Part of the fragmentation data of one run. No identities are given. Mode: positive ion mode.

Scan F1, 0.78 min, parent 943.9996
# major
771.7301,831.2466,833.6625,850.2771,861.9739,874.6680,883.7499,884.9860,942.1293
# moderate
149.1540,862.7800

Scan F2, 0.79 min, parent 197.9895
# major
117.9315,128.9486,139.0773,158.0038,158.0263,162.9358,174.9679,174.9898,175.9715,177.1512,197.9862
# moderate
156.9655,158.9652,179.9870,180.9408

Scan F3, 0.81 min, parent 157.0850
# major
133.9798,157.0842
# moderate
96.9495,106.9924,107.9987,125.0020,125.9734,126.9486,128.9581,134.9729,137.0349,139.9700,142.9879,145.0172,150.0100
# minor
94.1095

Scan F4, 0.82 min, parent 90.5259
# major
79.5180,88.0223
# moderate
79.0182,81.5186,82.2150,88.1767

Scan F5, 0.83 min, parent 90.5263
# major
79.0169,88.0221
# moderate
79.0278,81.5276,88.5245,88.5900

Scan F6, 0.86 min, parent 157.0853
# major
157.0834
# moderate
83.0486,95.9711,106.9934,124.9845,125.0067,133.9792,135.9500,139.0705,139.9797,142.9840,153.9529
# minor
100.9238,106.0238

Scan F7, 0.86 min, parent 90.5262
# major
81.2425,88.0243,89.0174
# moderate
79.0166

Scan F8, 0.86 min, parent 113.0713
# major
86.0604,113.0725
# moderate
77.0808,87.0654

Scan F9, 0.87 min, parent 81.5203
# major
79.0166,79.5200
# moderate
79.2170

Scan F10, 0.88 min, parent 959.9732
# major
135.0562,670.2562,959.9681
# moderate
459.7338,484.8613,558.2337,560.8683,658.8434,708.9007,719.8992,732.3165,763.6843,788.8129,943.7167,957.9938

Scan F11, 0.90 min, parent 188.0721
# major
146.0615,184.9573,188.0723
# moderate
81.0364,86.0624,92.8712,117.9511,118.0613,128.9419,129.9534,144.0442,144.0799,145.9313,145.9482,147.0627,148.9695,150.0443,153.9503,159.0206,159.1185,163.9514

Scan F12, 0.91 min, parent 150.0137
# major
84.9590,105.0634,132.0057,138.0591,146.0323,150.0105
# moderate
119.0097,128.0222

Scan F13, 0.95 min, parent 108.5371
# major
78.0003,82.0152,97.0256,106.0320

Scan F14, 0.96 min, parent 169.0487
# major
79.0330,110.9727,123.0841,125.9826,131.0714,148.0147,150.1346,153.9875,158.0541,167.0500,169.0475
# moderate
144.8667,146.9785,152.9502

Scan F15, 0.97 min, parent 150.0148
# major
107.0851,127.0102,132.0047,141.1822,150.0124
# moderate
133.0804

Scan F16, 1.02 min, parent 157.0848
# major
127.0069,133.9803,139.0773,140.0807,142.9843,147.0457,157.0822
# moderate
95.9709,106.9883,128.9554,139.0070

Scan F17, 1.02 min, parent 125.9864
# major
84.9578,86.0605,102.9699,113.9654

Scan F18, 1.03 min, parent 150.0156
# major
84.9607,104.0079,118.0063,118.9814,127.0114,132.0051,146.0321,150.0175

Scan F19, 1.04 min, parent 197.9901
# major
89.9430,97.9883,98.9514,115.0360,137.0583,140.9655,153.9527,158.9628,162.9394,168.0822,174.9755,175.9727,178.9693,192.9803,197.9920
# moderate
133.9836,135.1371,156.9582,176.9733,179.9951,180.1045,188.0178

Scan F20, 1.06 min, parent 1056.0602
# major
114.1026,132.1116,135.0525,136.0566,221.1195,513.4703,627.3334,721.2233,782.0018,807.6933,808.8411,851.7273,891.6604,902.7051,943.7108,943.9829,944.1323,945.0106
# moderate
107.9740,724.4637,921.2339,927.5771

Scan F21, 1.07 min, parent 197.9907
# major
106.9884,156.0774,157.0105,158.0040,158.9733,163.0105,168.1003,174.9722,181.9376,192.9950
# moderate
84.9626,110.9579,128.9473,131.9722,134.9353,155.8563,156.9586,158.9625,159.0081,175.9780,176.9741,181.9805

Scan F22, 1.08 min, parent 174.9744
# major
106.9699,135.0077,156.9603,157.9615,157.9990,158.9554
# moderate
151.0204

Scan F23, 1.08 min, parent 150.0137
# major
110.0068,127.0137,128.0154,132.0454,132.9978,140.0596,150.0119
# moderate
129.0232,130.1485

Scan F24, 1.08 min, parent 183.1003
# major
97.9668,111.9700,113.9634,128.9510,133.9810,140.0502,141.9584,142.9839,146.9397,146.9952,159.0081,159.0658,159.9670,159.9877,162.0109,172.9654,172.9883,183.0983
# moderate
84.9351,95.0885,100.9318,167.1039

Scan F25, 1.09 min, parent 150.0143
# major
91.0252,91.0480,118.0051,122.0161,125.0356,135.0101,150.0128
# moderate
131.9975

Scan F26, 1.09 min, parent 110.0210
# major
87.0122,88.0238,96.0061,97.0276,99.0129,99.0307,105.0166
# moderate
102.0358

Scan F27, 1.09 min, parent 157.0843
# major
142.9844,157.0856
# moderate
90.9759,106.9885,116.9790,124.9756,124.9956,133.1195,133.9787,139.1127,143.9846

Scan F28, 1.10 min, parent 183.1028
# major
89.9393,97.9679,103.1377,112.9635,115.9690,141.9576,142.9555,143.0007,159.9705,160.9603,167.0346,183.0989
# moderate
109.0992,113.9613,143.9990,149.1201,161.0082,162.0041,178.9934

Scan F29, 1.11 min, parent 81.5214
# major
79.0182

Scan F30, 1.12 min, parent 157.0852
# major
106.9959,124.9712,126.0430,133.9790,142.9818,157.0861
# moderate
124.9979,141.1044

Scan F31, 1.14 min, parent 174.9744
# major
106.9886,129.9808,134.9409,152.0440,156.9596,174.9718
# moderate
100.8960,138.9564,157.9992,170.0505

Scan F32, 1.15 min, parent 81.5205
# major
79.0189,79.4917,80.0174

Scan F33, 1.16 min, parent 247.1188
# major
134.9986,135.0540,136.0475,145.9483
# moderate
169.0766

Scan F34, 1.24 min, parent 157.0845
# major
83.0052,106.9905,124.9994,126.0429,134.9778,142.9856,153.9554,157.0849
# moderate
133.9630,137.0142

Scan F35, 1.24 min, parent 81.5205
# major
79.0175

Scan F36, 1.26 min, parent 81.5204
# major
79.0188

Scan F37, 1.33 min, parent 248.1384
# major
114.9272,135.0551,136.0725,198.9559,200.0402,207.1344
# moderate
135.1233,160.0732,221.9899,225.9755

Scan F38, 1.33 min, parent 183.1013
# major
97.9677,125.9914,141.9572,152.0462,159.9726,159.9902,162.0166,163.9590,167.0447,178.9906,183.0977
# moderate
114.9627,123.0420,130.8733,142.9816,160.9072,161.0788,177.9809

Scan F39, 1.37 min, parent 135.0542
# major
135.0529
# moderate
104.0345,106.9947,115.9745

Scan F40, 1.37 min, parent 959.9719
# major
209.1633,959.9635
# moderate
135.0033,374.4580,499.3106,620.7858,653.8458,660.6732,763.8117,805.6155,828.4858,854.8423,879.9943,922.0441

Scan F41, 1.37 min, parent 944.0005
# major
710.1943,943.9947
# moderate
261.1288,398.9937,538.6727,544.1426,633.4163,683.7063,776.2182,797.6813,803.8947,890.0053,938.1602
# minor
224.8232

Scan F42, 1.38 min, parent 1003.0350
# major
483.1555,833.0259,863.7274,943.9938,944.9954
# moderate
358.2009,373.6733,543.7391,685.8349,752.2468,773.1293,773.8650,803.9229,836.3529,882.2141,945.0443

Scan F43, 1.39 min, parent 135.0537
# major
135.0533
# moderate
93.0171,97.9924,105.0370,106.9906

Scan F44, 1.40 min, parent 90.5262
# major
79.0155,80.0210,85.0673,87.9847,88.0234

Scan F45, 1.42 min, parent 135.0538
# major
135.0526
# moderate
89.0588,89.8922,97.9767,108.0837,115.9660,125.8532
# minor
126.1167

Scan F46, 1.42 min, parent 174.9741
# major
125.0046,135.0495,142.9128,148.0244,151.0157,158.9581,174.9721
# moderate
128.9489,158.0054

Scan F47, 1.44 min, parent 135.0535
# major
135.0531
# moderate
84.9444,97.9889,103.0267,110.1300,132.9911,133.1058
# minor
78.9517

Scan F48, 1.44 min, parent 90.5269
# major
79.0165,88.0234,88.5003,88.5284
# moderate
79.4846,86.0293,88.7924

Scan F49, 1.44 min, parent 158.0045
# major
116.9790,128.9511,133.9778,134.9964,135.9454,142.9889,158.0077
# moderate
106.9988,123.1150,125.0023

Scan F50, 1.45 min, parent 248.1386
# major
135.0563,136.0756
# moderate
76.0159,128.9805,147.0436,164.9208,194.9008,195.0925,208.9477,219.1811,246.2513
# minor
211.2366

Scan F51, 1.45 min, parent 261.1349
# major
250.9677,261.1342
# moderate
127.9908,133.1012,170.9568,193.0864,194.1131,196.9163,198.1070,198.9561,200.9162,234.0594,238.0562,238.9470

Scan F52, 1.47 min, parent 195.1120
# major
135.0516,136.0720,176.9779
# moderate
133.0875,158.9632,161.0993,170.9557,184.0013
# minor
182.8807

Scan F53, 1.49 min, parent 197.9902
# major
138.9673,174.9715,174.9927,176.9748,186.0843
# moderate
147.0508,156.9608,158.9605,160.9376,178.9747,181.9860,184.9628,188.9603,192.9785,196.1021

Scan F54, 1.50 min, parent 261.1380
# major
86.0551,109.0992,111.1173,151.0547,175.9755,183.0473,195.0229,250.1522,261.1394
# moderate
204.9364,244.1179

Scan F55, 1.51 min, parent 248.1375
# major
135.0528,136.0746,206.0966,226.9495,228.9511,232.0794
# moderate
137.0746,194.9061,196.1298,220.0414,221.0516,229.1859,230.2198,231.0776,237.1179

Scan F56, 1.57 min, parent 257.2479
# major
75.0703,125.1290,135.1279,171.9332,174.1728,188.0482,237.9302,237.9547,257.2502
# moderate
177.1488

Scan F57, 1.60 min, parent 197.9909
# major
156.9668,158.0003,162.0244,174.9722,176.9782
# moderate
100.0387,108.0278,138.1059,139.0401,139.0729,146.9568,156.9185,158.9556,174.9034,179.9980,188.0248,192.9786,195.0785

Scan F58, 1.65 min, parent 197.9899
# major
83.0813,110.0047,114.9785,146.9543,156.9608,157.9966,158.9581,162.9447,166.9806,174.9708,176.0138,176.9842,178.9934,180.9733,181.9807
# moderate
117.9296,125.1269,138.9650,165.0970,180.9438,192.9979,193.9883

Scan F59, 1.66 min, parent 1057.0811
# major
136.0754,139.0799,196.9720,672.9888,754.1517,943.5774,943.9933,944.0879
# moderate
132.1118,462.8227,611.9276,887.2424,888.4039,923.4577,925.0298,945.0068,946.0166,946.5611

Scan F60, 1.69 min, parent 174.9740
# major
132.0069,148.0561,158.0049,158.1219,174.9755
# moderate
106.9907,128.9445,157.9619,158.9658

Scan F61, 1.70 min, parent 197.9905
# major
146.9642,174.9737,175.9777,180.9494,197.9935
# moderate
84.9610,87.9306,99.1199,106.9885,116.9748,117.9385,128.8451,156.9589,156.9835,158.0016,176.0136,176.9770,178.9777,179.9822,181.9862,192.9830,193.9720

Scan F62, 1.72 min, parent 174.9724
# major
106.9947,129.0731,156.9630,158.0016,160.9982,168.1804,172.0403,174.9739
# moderate
151.9851,152.9502,153.9998,157.9691

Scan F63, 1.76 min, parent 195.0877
# major
92.9038,135.0515,136.0731,136.0915,138.0685,152.0782,154.9737

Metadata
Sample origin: Homo sapiens
Acquired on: maXis
Study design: Skin molecules were sampled by swabbing the hands of volunteers and their mobile phones to test whether traces of a person can be detected on objects. Runs cover several hand samples per volunteer plus one phone sample.
Extract: ethanol-water (1:1)
Material: hand skin swab
Method: C18 reverse phase, ESI positive, maXis
Clinical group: healthy
Study: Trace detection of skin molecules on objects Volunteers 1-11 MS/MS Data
